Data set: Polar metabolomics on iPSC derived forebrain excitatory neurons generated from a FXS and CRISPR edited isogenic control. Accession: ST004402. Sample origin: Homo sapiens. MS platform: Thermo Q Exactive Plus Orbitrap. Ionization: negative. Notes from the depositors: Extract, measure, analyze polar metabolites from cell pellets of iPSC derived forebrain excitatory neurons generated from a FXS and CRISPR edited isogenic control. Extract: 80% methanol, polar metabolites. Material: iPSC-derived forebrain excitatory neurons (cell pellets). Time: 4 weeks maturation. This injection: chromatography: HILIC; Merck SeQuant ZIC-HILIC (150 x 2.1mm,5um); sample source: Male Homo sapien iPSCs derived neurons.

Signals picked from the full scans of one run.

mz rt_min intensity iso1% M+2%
187.073 13.73 4.0e4 - -
168.041 13.73 4.0e4 - -
160.070 13.73 3.9e4 - -
192.077 13.73 3.8e4 - -
153.066 13.73 3.7e4 - -
180.041 13.73 3.4e4 - -
178.073 13.73 3.4e4 - -
201.089 13.73 3.4e4 - -
121.003 13.73 3.3e4 - -
131.043 13.73 3.2e4 - -
96.044 13.73 3.2e4 - -
186.041 13.75 3.4e4 - -
112.936 13.77 3.8e4 - -
185.118 13.80 3.2e4 - -
128.071 13.85 4.0e4 - -
191.019 13.85 3.8e4 - -
91.039 13.85 3.4e4 - -
163.039 13.85 3.4e4 - -
216.934 13.87 4.0e4 - -
130.050 13.92 3.7e4 - -
213.186 13.92 3.3e4 - -
168.041 13.97 3.3e4 - -
165.077 13.99 8.9e4 - -
137.054 13.99 4.2e4 - -
136.014 13.99 3.5e4 - -
141.066 13.99 3.2e4 - -
156.056 14.02 1.6e5 - -
117.020 14.02 1.5e5 - -
107.037 14.02 1.0e5 - -
232.084 14.02 9.7e4 - -
239.105 14.02 9.5e4 - -
230.068 14.02 8.3e4 - -
267.100 14.02 7.6e4 - -
117.045 14.02 7.1e4 - -
215.057 14.02 6.3e4 - -
189.041 14.02 6.1e4 - -
207.088 14.02 5.9e4 - -
164.065 14.02 5.8e4 - -
119.043 14.02 5.5e4 - -
146.046 14.02 5.4e4 - -
